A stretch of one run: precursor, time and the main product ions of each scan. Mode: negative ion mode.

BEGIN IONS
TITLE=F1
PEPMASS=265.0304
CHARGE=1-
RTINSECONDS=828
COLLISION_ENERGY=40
59.014 5
74.031 5
96.960 46
131.014 24
133.009 100
142.925 8
200.212 6
221.025 20
265.031 28
END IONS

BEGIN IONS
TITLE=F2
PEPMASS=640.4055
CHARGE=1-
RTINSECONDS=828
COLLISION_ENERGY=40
302.275 26
314.899 21
452.464 23
640.402 100
END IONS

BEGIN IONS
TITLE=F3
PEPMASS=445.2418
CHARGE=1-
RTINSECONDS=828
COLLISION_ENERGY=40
98.001 18
101.135 14
112.843 10
174.952 12
212.035 14
302.298 23
347.951 15
399.220 16
445.240 100
END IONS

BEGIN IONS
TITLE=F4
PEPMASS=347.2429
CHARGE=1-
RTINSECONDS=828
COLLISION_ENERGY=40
60.907 64
62.992 56
142.926 74
212.193 76
265.080 72
298.223 78
302.274 71
302.306 100
334.910 71
334.955 62
END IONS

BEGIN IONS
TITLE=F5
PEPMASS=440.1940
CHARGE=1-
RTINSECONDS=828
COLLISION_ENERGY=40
116.929 60
248.974 50
260.105 62
302.294 100
440.190 81
END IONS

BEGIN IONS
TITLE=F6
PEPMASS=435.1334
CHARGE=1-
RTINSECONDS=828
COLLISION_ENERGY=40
155.945 49
164.100 49
376.983 51
435.135 100
END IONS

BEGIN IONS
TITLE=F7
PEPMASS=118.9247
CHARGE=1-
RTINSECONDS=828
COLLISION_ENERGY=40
99.926 2
101.134 1
101.924 3
101.931 1
118.925 100
END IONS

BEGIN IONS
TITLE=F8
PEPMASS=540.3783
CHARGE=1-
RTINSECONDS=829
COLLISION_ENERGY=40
90.929 20
115.150 21
145.061 27
161.135 20
207.755 22
290.091 19
302.302 41
540.384 100
END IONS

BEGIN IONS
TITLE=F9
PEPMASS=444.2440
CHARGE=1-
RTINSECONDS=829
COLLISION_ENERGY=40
81.095 12
121.927 13
302.285 13
444.244 100
END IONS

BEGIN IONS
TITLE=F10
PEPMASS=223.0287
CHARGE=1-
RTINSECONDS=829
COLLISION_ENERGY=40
89.003 100
117.037 78
149.011 95
150.988 98
END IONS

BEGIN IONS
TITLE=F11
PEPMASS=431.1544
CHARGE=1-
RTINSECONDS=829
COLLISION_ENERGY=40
72.915 20
116.929 100
142.925 63
160.936 55
302.287 49
343.143 31
387.152 26
418.119 21
431.153 33
END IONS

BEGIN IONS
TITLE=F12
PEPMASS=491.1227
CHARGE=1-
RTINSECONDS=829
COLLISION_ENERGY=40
142.925 33
302.290 100
384.980 29
461.223 34
491.122 98
END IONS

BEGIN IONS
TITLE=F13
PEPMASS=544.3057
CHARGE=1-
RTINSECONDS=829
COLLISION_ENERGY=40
111.033 67
226.980 68
311.604 64
544.304 100
END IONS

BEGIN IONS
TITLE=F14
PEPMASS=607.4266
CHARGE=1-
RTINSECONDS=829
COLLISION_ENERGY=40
59.014 100
281.219 14
303.183 19
547.405 43
END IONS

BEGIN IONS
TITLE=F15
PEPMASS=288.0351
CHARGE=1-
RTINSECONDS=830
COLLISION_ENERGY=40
105.987 10
129.902 11
142.926 14
288.035 100
END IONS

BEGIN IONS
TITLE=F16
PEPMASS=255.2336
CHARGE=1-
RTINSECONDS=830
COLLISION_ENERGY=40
129.908 1
255.234 100
END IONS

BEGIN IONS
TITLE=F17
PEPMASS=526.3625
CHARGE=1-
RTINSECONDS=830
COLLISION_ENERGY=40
296.683 29
302.275 81
393.323 37
411.487 38
526.360 100
END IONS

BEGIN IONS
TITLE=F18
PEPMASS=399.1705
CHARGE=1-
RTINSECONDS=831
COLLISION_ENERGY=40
154.948 100
172.958 8
381.161 4
399.171 10
END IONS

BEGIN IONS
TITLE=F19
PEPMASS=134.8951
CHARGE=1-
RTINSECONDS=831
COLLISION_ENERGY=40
61.999 1
99.926 6
107.050 1
109.878 1
117.919 1
120.978 1
134.895 100
END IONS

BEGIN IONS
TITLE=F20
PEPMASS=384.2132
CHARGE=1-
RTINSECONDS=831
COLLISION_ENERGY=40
59.014 100
60.018 8
105.116 5
129.917 4
135.072 5
235.976 5
302.294 8
324.195 11
332.162 5
END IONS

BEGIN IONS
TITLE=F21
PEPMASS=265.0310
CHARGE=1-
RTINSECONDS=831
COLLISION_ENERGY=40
60.046 5
73.076 4
96.960 24
131.014 15
133.009 100
133.031 4
142.924 5
206.870 4
221.023 22
245.024 5
247.022 7
265.032 27
END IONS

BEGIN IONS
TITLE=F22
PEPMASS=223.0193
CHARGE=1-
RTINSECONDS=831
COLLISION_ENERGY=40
89.003 100
99.926 89
149.012 75
177.903 79
END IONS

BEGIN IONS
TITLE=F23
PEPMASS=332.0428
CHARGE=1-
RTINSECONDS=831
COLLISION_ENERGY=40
141.929 50
142.926 75
314.029 69
332.042 100
END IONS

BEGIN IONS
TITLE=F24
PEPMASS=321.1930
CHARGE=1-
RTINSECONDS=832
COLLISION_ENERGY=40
74.991 4
76.970 47
93.002 2
94.981 9
134.994 4
136.974 2
149.010 2
150.989 9
152.969 4
287.151 7
303.182 42
304.185 2
305.162 6
321.193 100
END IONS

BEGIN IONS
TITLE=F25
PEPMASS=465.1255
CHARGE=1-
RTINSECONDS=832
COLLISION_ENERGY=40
116.929 82
142.925 19
176.032 17
265.796 16
302.287 30
323.835 17
374.774 18
421.118 74
465.124 100
END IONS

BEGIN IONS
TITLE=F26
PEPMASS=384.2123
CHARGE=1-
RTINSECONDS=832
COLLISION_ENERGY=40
59.014 100
60.017 9
155.905 5
198.079 5
297.154 5
324.193 10
END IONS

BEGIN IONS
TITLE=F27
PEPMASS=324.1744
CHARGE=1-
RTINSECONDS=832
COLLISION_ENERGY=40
76.971 19
78.967 22
172.957 11
237.167 13
306.159 100
END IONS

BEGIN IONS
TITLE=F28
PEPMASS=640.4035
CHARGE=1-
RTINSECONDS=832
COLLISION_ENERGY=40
60.084 49
80.963 45
160.835 55
166.813 46
267.817 46
302.285 100
360.967 54
388.268 54
410.165 46
451.169 49
640.400 82
END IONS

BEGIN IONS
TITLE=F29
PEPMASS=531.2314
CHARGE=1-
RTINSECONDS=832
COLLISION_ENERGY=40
101.703 88
330.376 90
333.512 84
468.829 100
END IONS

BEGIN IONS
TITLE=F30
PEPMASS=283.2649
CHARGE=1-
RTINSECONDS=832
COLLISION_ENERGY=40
76.043 1
283.265 100
END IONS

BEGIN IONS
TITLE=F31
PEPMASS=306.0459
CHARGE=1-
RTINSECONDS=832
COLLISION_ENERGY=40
72.897 8
80.967 9
83.007 10
130.018 27
131.014 26
174.024 100
175.021 76
244.028 15
262.039 10
288.036 100
302.284 16
306.046 19
END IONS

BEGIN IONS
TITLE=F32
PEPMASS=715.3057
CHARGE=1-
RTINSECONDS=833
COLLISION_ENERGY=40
302.273 14
302.307 17
307.881 10
445.194 13
516.258 9
582.708 11
706.631 10
715.308 100
END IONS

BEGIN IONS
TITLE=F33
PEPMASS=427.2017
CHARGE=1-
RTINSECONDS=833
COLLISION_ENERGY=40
74.967 8
154.948 14
168.963 47
182.979 100
228.778 9
302.296 32
345.167 9
395.176 21
427.199 37
END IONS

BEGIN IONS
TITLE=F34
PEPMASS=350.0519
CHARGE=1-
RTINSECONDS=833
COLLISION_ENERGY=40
218.030 88
263.822 100
END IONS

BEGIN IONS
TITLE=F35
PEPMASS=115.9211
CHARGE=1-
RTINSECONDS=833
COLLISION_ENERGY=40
99.926 39
100.926 1
115.921 100
END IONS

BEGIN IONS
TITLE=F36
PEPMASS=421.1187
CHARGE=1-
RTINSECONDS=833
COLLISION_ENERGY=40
99.926 10
233.911 13
234.919 12
236.863 12
237.870 17
251.922 27
261.942 12
302.286 7
340.114 6
406.094 6
421.118 100
END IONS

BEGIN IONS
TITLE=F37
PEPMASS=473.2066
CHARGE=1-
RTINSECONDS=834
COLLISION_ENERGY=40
129.890 59
203.941 63
229.044 82
302.298 100
END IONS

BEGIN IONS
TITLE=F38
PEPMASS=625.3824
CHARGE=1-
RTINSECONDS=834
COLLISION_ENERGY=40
96.937 5
170.165 5
191.803 5
363.150 25
381.160 100
383.197 8
625.385 27
END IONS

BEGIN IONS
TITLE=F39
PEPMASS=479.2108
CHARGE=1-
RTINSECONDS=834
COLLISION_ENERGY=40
116.929 30
234.986 18
302.294 28
394.098 19
406.105 23
479.211 100
END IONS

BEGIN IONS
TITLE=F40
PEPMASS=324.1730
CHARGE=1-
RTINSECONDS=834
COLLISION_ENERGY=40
76.970 26
78.967 22
152.968 11
225.042 10
290.152 15
306.159 100
END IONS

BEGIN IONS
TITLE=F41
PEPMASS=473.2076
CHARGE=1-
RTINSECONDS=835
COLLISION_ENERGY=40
75.999 63
106.023 69
116.059 67
255.997 78
302.289 95
309.132 71
311.078 70
383.160 100
END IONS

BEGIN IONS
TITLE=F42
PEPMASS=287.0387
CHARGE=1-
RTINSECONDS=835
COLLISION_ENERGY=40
50.965 20
101.011 18
142.925 31
268.057 18
287.040 100
END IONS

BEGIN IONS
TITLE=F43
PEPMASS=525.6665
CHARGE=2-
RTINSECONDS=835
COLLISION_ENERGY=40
72.891 12
73.862 10
78.959 100
88.184 12
134.048 27
302.289 19
359.413 13
507.203 20
540.018 13
END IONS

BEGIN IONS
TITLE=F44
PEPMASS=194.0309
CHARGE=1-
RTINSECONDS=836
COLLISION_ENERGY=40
59.014 99
62.611 87
122.412 100
160.633 88
166.028 98
181.982 85
END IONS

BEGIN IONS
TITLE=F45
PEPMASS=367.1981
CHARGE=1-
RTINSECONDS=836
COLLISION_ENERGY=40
55.030 74
303.156 85
356.057 100
362.658 93
END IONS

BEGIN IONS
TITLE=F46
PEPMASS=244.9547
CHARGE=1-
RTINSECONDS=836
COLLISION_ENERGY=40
142.925 100
143.926 9
244.955 50
END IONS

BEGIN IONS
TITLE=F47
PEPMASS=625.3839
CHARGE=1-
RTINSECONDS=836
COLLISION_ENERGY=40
60.080 5
78.029 5
210.956 9
222.008 6
302.290 14
363.149 36
381.161 100
625.378 20
END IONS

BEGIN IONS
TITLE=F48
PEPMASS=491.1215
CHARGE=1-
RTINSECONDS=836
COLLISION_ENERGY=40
83.352 28
110.703 28
231.796 32
302.295 69
491.119 100
END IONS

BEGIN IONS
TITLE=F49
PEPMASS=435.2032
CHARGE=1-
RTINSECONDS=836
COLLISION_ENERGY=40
170.206 27
277.770 28
302.308 86
395.202 29
435.201 100
END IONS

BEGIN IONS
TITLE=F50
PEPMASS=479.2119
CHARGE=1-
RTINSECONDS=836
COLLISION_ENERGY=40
64.894 14
116.929 33
234.987 26
423.998 17
479.213 100
END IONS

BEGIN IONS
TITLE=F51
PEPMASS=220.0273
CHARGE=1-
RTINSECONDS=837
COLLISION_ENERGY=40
55.007 2
87.007 1
88.006 5
89.002 6
97.031 1
113.853 1
117.929 3
143.925 2
181.860 1
202.018 2
220.027 100
END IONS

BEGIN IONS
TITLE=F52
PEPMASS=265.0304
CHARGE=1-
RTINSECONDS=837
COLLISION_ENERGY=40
53.064 5
68.897 7
96.960 24
101.137 6
107.902 6
131.014 22
132.013 7
133.010 100
142.925 7
221.024 22
265.031 23
END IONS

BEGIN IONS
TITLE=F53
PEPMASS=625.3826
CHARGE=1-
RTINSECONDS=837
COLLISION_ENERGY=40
157.142 5
192.006 5
208.776 7
210.957 7
302.286 12
363.147 38
365.132 8
381.160 100
564.996 6
625.379 21
END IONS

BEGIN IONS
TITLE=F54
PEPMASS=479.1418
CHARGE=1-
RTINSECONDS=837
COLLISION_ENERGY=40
67.043 35
116.929 82
128.872 28
189.113 29
204.190 32
234.987 37
280.002 34
302.275 51
302.309 49
479.140 100
END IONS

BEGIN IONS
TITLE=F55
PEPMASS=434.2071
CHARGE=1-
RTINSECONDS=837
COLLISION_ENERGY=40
129.125 69
149.130 99
170.934 78
328.251 68
434.207 100
END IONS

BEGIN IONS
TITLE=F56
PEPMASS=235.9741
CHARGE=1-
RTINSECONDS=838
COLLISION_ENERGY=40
59.014 100
191.984 7
235.974 5
END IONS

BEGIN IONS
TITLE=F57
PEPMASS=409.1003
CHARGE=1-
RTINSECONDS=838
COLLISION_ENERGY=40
59.014 4
97.932 4
99.926 4
100.934 5
115.921 62
116.929 100
180.891 71
329.145 6
409.100 13
END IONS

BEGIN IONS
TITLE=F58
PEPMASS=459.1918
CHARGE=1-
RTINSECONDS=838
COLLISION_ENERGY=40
117.085 9
149.131 11
154.948 100
166.171 8
172.959 14
207.973 12
302.294 14
367.870 9
370.204 10
372.995 10
399.169 30
412.052 10
423.117 13
END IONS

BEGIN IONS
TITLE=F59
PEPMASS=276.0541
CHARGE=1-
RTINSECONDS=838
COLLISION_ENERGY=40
64.943 9
130.018 94
131.014 100
144.033 38
145.030 42
232.048 19
232.819 11
243.851 11
276.052 54
END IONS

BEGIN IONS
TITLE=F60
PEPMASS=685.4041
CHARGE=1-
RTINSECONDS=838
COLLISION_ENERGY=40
69.007 17
208.933 19
302.274 23
302.307 25
381.161 100
507.981 22
575.182 22
625.380 49
END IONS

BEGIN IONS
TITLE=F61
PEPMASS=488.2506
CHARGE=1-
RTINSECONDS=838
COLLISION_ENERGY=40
83.871 24
130.018 56
131.014 67
302.287 70
311.171 66
357.226 28
488.250 100
END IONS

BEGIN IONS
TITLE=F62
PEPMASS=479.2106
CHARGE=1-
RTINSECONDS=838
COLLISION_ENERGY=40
93.995 29
101.140 21
104.999 20
114.845 22
116.929 49
156.018 21
302.270 24
302.303 39
479.211 100
END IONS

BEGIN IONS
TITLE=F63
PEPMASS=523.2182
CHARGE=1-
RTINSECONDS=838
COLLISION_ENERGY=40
101.135 36
116.929 46
156.900 31
409.206 53
505.208 100
END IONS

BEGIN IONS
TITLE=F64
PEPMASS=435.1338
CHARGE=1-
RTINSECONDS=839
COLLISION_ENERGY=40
87.883 15
302.272 25
302.305 29
334.179 14
435.132 100
END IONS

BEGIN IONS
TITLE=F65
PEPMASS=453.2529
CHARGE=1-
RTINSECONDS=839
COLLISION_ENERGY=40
59.014 94
68.078 18
273.261 23
276.173 19
302.265 28
302.299 100
363.314 21
END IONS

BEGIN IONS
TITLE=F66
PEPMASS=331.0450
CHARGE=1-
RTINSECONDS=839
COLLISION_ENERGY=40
142.926 100
287.040 63
302.306 77
313.036 98
331.048 71
END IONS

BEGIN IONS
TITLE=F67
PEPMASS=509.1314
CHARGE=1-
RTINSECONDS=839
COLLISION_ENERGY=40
75.934 16
76.042 13
116.929 100
302.302 32
341.682 16
461.548 17
END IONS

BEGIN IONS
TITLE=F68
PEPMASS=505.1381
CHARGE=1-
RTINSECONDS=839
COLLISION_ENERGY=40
139.015 27
242.888 31
302.276 61
302.315 54
418.484 30
437.299 35
505.134 100
END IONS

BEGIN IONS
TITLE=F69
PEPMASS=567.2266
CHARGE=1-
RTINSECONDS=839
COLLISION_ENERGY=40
201.211 70
336.819 74
340.660 75
433.289 83
435.213 79
472.452 100
535.372 75
END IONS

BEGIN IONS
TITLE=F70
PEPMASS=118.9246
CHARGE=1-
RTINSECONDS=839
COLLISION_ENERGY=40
91.106 1
99.926 2
101.924 3
118.925 100
END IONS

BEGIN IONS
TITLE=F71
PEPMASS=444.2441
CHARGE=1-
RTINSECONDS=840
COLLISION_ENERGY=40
177.902 8
219.148 8
222.122 6
302.287 17
444.245 100
END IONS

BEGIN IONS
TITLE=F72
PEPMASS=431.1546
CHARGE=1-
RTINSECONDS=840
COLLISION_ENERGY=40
116.929 100
142.926 92
160.937 97
302.303 43
343.141 25
387.148 26
431.153 33
END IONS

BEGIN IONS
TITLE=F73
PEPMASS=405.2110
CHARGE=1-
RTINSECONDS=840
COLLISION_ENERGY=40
101.130 27
106.897 33
109.123 31
256.047 32
302.277 88
391.195 61
405.211 100
END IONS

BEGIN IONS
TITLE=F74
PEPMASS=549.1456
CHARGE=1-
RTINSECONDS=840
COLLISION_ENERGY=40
70.986 23
142.925 100
181.067 26
302.302 58
441.660 26
549.141 42
END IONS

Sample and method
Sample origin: Mus musculus
Mass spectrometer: Thermo Q Exactive HF hybrid Orbitrap
This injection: genotype: FMR1 knockout; material: anterior cingulate cortex; treatment: KO; chromatography: Reversed phase; Thermo Hypersil GOLD aQ (100 x 2.1mm,1.9um); sample source: Anterior Cingulate Cortex
Data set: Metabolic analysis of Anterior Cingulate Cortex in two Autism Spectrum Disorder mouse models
